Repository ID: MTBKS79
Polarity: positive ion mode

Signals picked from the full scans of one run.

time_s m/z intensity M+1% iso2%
286 308.001 7.3e5 - -
286 609.271 1.4e5 - -
286 376.038 1.3e5 - -
286 378.036 1.1e5 - -
286 265.954 7.2e4 6 -
286 304.642 7.0e4 - -
296 309.004 8.4e4 - -
307 609.281 2.1e6 26 5
307 810.416 1.0e6 86 -
307 308.001 9.1e5 14 82
307 235.180 3.4e5 - -
307 311.995 2.3e5 14 11
307 810.399 1.7e5 77 -
307 376.038 1.6e5 14 75
307 810.374 1.5e5 88 -
307 540.612 1.1e5 76 -
307 818.414 1.1e5 78 -
307 265.954 8.8e4 - -
307 267.951 8.1e4 - -
307 1103.705 7.8e4 - -
307 304.641 7.3e4 - -
307 625.276 6.6e4 - -
312 307.998 1.3e5 - -
312 307.994 9.4e4 - -
312 610.274 6.9e4 - -
322 376.038 9.9e4 - -
327 308.002 4.6e5 - -
328 1101.700 4.4e5 64 23
328 609.259 2.9e5 25 4
328 810.375 2.0e5 77 -
328 810.400 1.9e5 85 -
328 307.998 1.5e5 - -
328 376.039 1.3e5 19 15
328 311.001 1.0e5 6 55
328 307.994 1.0e5 10 98
328 235.179 9.4e4 14 -
328 1217.560 8.0e4 93 36
330 609.281 3.0e6 28 6
330 810.417 1.6e6 80 -
330 308.001 1.3e6 15 84
330 235.180 4.5e5 2 -
330 311.995 3.1e5 18 5
330 376.038 2.1e5 12 87
330 540.613 1.7e5 90 -
330 818.415 1.6e5 70 -
330 265.954 1.3e5 10 103
330 304.641 1.1e5 - -
330 625.277 1.0e5 27 -
330 236.184 8.9e4 - -
330 1360.767 7.8e4 142 -
330 1118.725 7.1e4 66 28
347 810.416 4.1e5 89 -
347 376.038 7.1e4 - -
360 235.180 1.7e5 - -
369 378.036 5.7e5 - -
369 1102.709 2.1e5 - -
369 236.184 1.1e5 - -
373 376.037 1.7e5 20 51
373 381.079 1.5e5 - -
375 162.556 9.5e4 14 -
376 427.095 1.1e5 - -
376 162.555 6.7e4 20 -
378 325.121 7.3e4 - -
383 381.079 2.7e5 15 -
383 494.153 1.9e5 18 -
383 723.195 1.6e5 - -
383 489.192 1.0e5 17 -
384 276.119 4.1e5 - -
384 618.235 3.6e5 22 -
384 276.117 1.1e5 - -
384 276.114 6.9e4 - -
387 458.186 6.2e5 23 -
387 685.239 9.9e4 - -
387 458.181 9.1e4 - -
387 458.173 8.5e4 - -
387 800.303 7.2e4 - -
388 490.176 3.3e5 15 -
388 522.202 9.6e4 - -
388 343.123 6.7e4 - -
390 503.208 7.9e4 - -
390 264.069 7.3e4 - -
391 360.150 5.9e5 16 -
391 264.071 3.7e5 - -
391 702.266 3.3e5 24 -
391 1044.382 1.5e5 33 -
391 489.192 8.9e4 - -
391 606.187 6.7e4 - -
391 264.066 6.4e4 - -
394 504.192 4.2e5 21 -
394 623.214 8.3e4 - -
394 677.180 7.6e4 - -
399 378.036 2.5e5 15 34
399 235.180 1.4e5 25 -
399 522.202 7.1e4 - -
403 810.415 1.1e5 36 -
404 263.016 9.0e4 - -
407 242.087 9.2e4 - -
407 325.113 7.9e4 - -
412 424.040 7.8e5 - -
412 344.083 4.5e5 - -
412 441.066 4.0e5 - -
412 461.996 1.3e5 - -
412 1102.699 1.2e5 - -
412 424.035 1.1e5 - -
416 541.119 1.5e6 - -
416 658.197 7.1e5 - -
416 308.091 4.6e5 - -
416 477.120 3.1e5 - -
416 249.125 1.4e5 - -
416 342.139 1.3e5 - -
416 159.111 1.2e5 - -
416 308.088 1.1e5 - -
416 159.114 9.0e4 - -
416 1495.818 8.1e4 - -
416 366.284 7.8e4 - -
416 308.085 6.9e4 - -
417 159.113 4.2e5 - -
417 159.111 1.1e5 - -
422 377.041 6.1e4 - -
429 380.032 9.9e4 - -
433 235.180 1.6e5 - -
437 235.181 1.5e5 - -
498 210.061 9.1e4 - -
503 235.180 1.4e5 - -
545 235.180 1.4e5 - -
552 1118.721 8.1e4 - -
602 308.088 2.5e5 - -
604 377.068 1.8e5 9 -
616 210.061 2.4e5 5 -
616 402.087 1.2e5 - -
616 409.019 1.0e5 11 -
644 380.032 8.1e4 - -
652 259.092 1.2e5 15 -
652 171.076 6.4e4 - -
679 307.083 6.7e4 21 -
704 173.128 1.2e5 - -
725 1232.790 6.1e4 - -
726 173.128 5.9e5 8 -
726 173.126 1.3e5 13 -
726 173.127 1.3e5 13 -
726 132.102 9.8e4 - -
728 173.128 5.8e5 8 -
731 263.142 4.3e5 9 -
731 263.138 6.9e4 - -
732 263.140 1.0e5 - -
734 313.121 1.7e5 - -
736 223.108 1.4e5 - -
752 173.128 4.4e5 9 -
752 384.222 2.8e5 15 -
754 173.126 1.0e5 17 -
754 609.256 7.4e4 - -
754 173.129 6.7e4 - -
768 270.154 1.5e5 - -
768 253.128 7.1e4 - -
777 342.141 8.7e4 - -
779 798.287 7.7e4 34 -
779 781.261 7.7e4 26 -
826 325.139 4.2e5 14 -
826 325.137 8.4e4 - -
832 235.180 1.8e5 - -
854 489.160 6.5e4 25 -
861 377.041 6.1e4 - -
870 506.186 1.8e5 19 -
870 428.191 1.5e5 17 -
871 412.196 2.8e5 - -
873 482.089 1.2e5 - -
873 385.106 8.8e4 17 -
879 207.110 8.7e4 19 -
881 207.112 6.9e5 2 -
881 166.086 4.9e5 9 -
881 166.084 8.8e4 - -
881 166.085 8.5e4 - -
883 166.086 5.1e5 8 -
883 207.114 9.1e4 - -
885 207.113 6.8e5 2 -
886 630.141 1.5e5 26 12
891 471.103 3.0e5 21 17
891 482.089 2.5e5 14 8
891 385.106 1.9e5 18 -
894 235.180 2.1e5 - -
901 536.197 9.3e4 34 -
907 442.207 5.8e5 31 -
907 442.201 8.6e4 29 -
907 442.194 8.5e4 28 -
914 354.078 2.6e5 9 9
920 235.180 2.2e5 - -
930 472.217 1.4e5 15 -
933 377.041 6.6e4 - -
951 810.415 1.9e5 41 -
953 380.032 1.1e5 - -
963 1118.721 1.3e5 - -
967 392.148 7.7e4 - -
972 1119.724 8.5e4 - -
995 235.180 2.6e5 - -
997 355.102 9.0e4 22 -
1008 810.916 1.6e5 - -
1022 235.180 2.5e5 - -
1025 205.094 1.0e5 15 -
1025 377.041 7.9e4 - -
1027 205.097 6.2e5 11 -
1027 857.248 3.4e5 38 -
1027 246.124 3.0e5 14 -
1027 670.184 2.2e5 28 -
1027 205.096 1.5e5 10 -
1027 246.122 7.0e4 - -
1029 653.158 9.8e5 27 7
1029 205.097 5.6e5 12 -
1029 653.130 1.3e5 20 -
1029 1021.263 1.2e5 36 -
1029 1118.245 6.7e4 61 -
1029 1101.220 6.2e4 48 -
1032 369.111 7.2e5 18 4
1032 817.173 3.0e5 34 11
1032 1101.696 2.0e5 64 22
1032 369.108 1.2e5 - -
1034 466.095 7.0e5 16 11
1034 483.121 2.1e5 15 10
1034 449.068 1.5e5 12 -
1034 914.156 1.2e5 37 -
1034 369.102 1.1e5 13 26
1034 931.182 8.8e4 33 17
1034 834.199 8.0e4 - -
1035 466.089 6.9e4 - -
1054 566.207 3.1e5 30 -
1058 702.296 1.1e5 - -
1058 351.166 7.4e4 - -
1061 235.180 2.6e5 - -
1061 713.228 7.6e4 40 -
1061 374.144 6.9e4 - -
1064 876.259 6.4e4 46 -
1070 236.184 6.1e4 - -
1089 407.105 6.5e4 - -
1093 235.180 2.8e5 - -
1095 386.051 2.0e5 14 -
1100 339.107 4.9e5 23 -
1100 339.104 9.9e4 - -
1100 339.100 7.8e4 17 -
1100 236.184 6.3e4 - -
1104 441.099 9.0e4 15 -
1106 378.035 4.1e5 - -
1108 235.180 2.8e5 - -
1109 876.259 6.8e4 36 -
1111 318.156 1.6e6 2 2
1111 319.159 3.4e5 8 -
1111 318.153 2.9e5 21 10
1111 318.149 2.8e5 26 -
1115 700.281 1.5e5 31 -
1121 399.122 3.7e5 16 -
1121 496.105 3.2e5 - -
1121 399.118 6.2e4 - -
1121 479.078 6.0e4 - -
1134 470.105 1.9e5 - -
1134 457.127 1.2e5 21 -
1136 378.035 4.1e5 - -
1136 235.180 2.8e5 - -
1138 387.128 1.0e5 - -
1140 613.126 2.0e5 18 -
1147 633.202 3.2e5 28 -
1147 874.298 1.2e5 43 -
1148 236.184 6.7e4 - -
1150 663.213 2.1e5 40 -
1150 904.308 1.1e5 44 -
1161 235.180 2.8e5 23 -
1161 790.276 1.4e5 40 -
1161 225.076 8.5e4 10 -
1163 556.105 5.7e5 19 6
1163 404.155 3.4e5 - -
1164 310.165 3.1e5 22 -
1168 387.201 8.6e4 - -
1176 531.170 7.8e4 - -
1176 904.308 6.0e4 - -
1178 236.184 6.8e4 - -
1194 235.180 3.1e5 - -
1200 236.184 6.6e4 - -
1200 487.192 6.2e4 - -
1212 339.107 1.5e5 18 -
1225 235.180 3.0e5 24 -
1227 772.266 8.2e4 33 -
1228 380.032 1.5e5 20 15
1231 251.085 1.7e5 - -
1233 377.041 8.1e4 - -
1233 560.270 7.3e4 - -
1247 418.023 7.8e4 - -
1261 437.149 2.6e5 15 -
1263 839.261 1.4e5 42 -
1263 1080.355 1.0e5 55 -
1267 869.271 1.2e5 36 -
1271 235.180 3.2e5 - -
1281 236.184 6.9e4 - -
1300 236.184 6.4e4 - -
1335 235.180 3.3e5 21 -
1361 235.180 3.2e5 - -
1363 496.132 3.3e5 24 13
1365 469.121 7.1e4 - -
1376 323.123 4.7e5 17 -
1376 306.097 3.1e5 17 -
1376 628.213 1.8e5 28 -
1376 323.121 8.7e4 - -
1376 914.371 8.3e4 46 -
1376 306.095 6.6e4 - -
1376 323.117 6.1e4 16 -
1378 236.184 7.2e4 - -
1396 391.045 8.4e4 - -
1397 531.170 1.3e6 23 3
1397 772.266 5.7e5 37 10
1397 772.227 9.2e4 31 -
1400 236.184 7.4e4 - -
1410 379.038 7.1e4 - -
1412 236.184 7.3e4 - -
1418 501.160 1.0e5 - -
1418 742.255 7.2e4 34 -
1435 236.184 6.9e4 - -
1447 236.184 6.4e4 - -
1451 469.353 8.7e4 47 -
1453 457.206 8.6e4 - -
1455 236.184 6.9e4 - -
1482 236.184 7.5e4 - -
1511 235.180 3.5e5 24 -
1512 737.228 8.0e5 43 10
1512 978.323 2.2e5 50 19
1512 737.194 1.2e5 40 -
1523 619.276 1.2e5 29 -
1528 236.184 7.8e4 - -
1532 707.217 1.1e5 33 -
1549 235.180 3.6e5 22 -
1565 380.032 1.5e5 - -
1567 379.038 7.4e4 - -
1571 235.180 3.6e5 - -
1592 235.180 3.6e5 21 -
1592 376.029 7.7e4 - -
1600 737.228 1.0e5 41 -
1615 469.353 6.3e4 - -
1631 235.180 3.6e5 - -
1651 236.184 8.6e4 - -
1666 810.415 2.4e5 - -
1693 235.180 3.8e5 23 -
1709 235.180 3.6e5 - -
1709 235.176 6.7e4 - -
1718 236.184 8.2e4 - -
1724 380.032 1.7e5 19 -
1726 810.917 2.0e5 - -
1734 235.180 3.8e5 20 -
1734 609.256 8.5e4 - -
1755 235.180 3.9e5 - -
1761 540.946 6.6e4 - -
1777 235.180 3.8e5 - -
1784 236.184 8.2e4 - -
1792 235.180 3.7e5 22 -
1802 235.180 3.8e5 - -
1815 235.180 3.9e5 24 -
1820 469.353 6.2e4 47 -
1839 236.184 8.8e4 - -
1897 235.180 3.9e5 22 -
1915 235.180 3.8e5 - -
1925 380.032 1.7e5 19 15
1948 236.184 9.0e4 - -
1955 236.184 7.2e4 - -
1979 235.180 4.0e5 23 -
1981 236.184 9.3e4 - -
1987 235.180 4.0e5 - -
1989 235.176 6.9e4 - -
1993 811.418 1.0e5 11 -
2006 235.180 4.1e5 22 -
2030 316.284 1.0e5 - -
2034 236.184 8.8e4 - -
2039 235.180 4.1e5 - -
2039 235.176 6.4e4 - -
2046 1118.721 2.6e5 - -
2061 236.184 9.7e4 - -
2089 235.180 4.2e5 24 -
2104 1120.728 6.0e4 32 -
2106 609.280 6.8e5 - -
2106 469.353 8.4e4 - -
2108 378.035 5.7e5 - -
2108 380.032 1.7e5 21 -
2117 235.180 4.2e5 - -
2126 380.032 1.7e5 - -
2134 235.180 4.2e5 23 -
2136 469.353 7.6e4 - -
2136 235.176 6.4e4 - -
2144 610.283 2.0e5 - -
2146 235.180 4.3e5 - -
2146 380.032 1.8e5 - -
2146 377.041 1.1e5 - -
2153 379.038 8.5e4 - -
2163 236.184 9.0e4 - -
2171 378.035 6.2e5 - -
2171 235.180 4.5e5 - -
2179 540.946 8.5e4 - -
2186 404.206 1.6e5 27 -
2188 266.232 2.3e5 - -
2188 387.180 1.0e5 - -
2191 249.206 7.2e4 - -
2195 126.542 1.1e5 - -
2195 126.543 1.1e5 - -
2196 253.077 6.1e4 - -
2198 505.148 1.2e5 39 -
2198 505.157 1.1e5 - -
2198 505.172 8.9e4 - -
2198 861.358 7.5e4 56 -
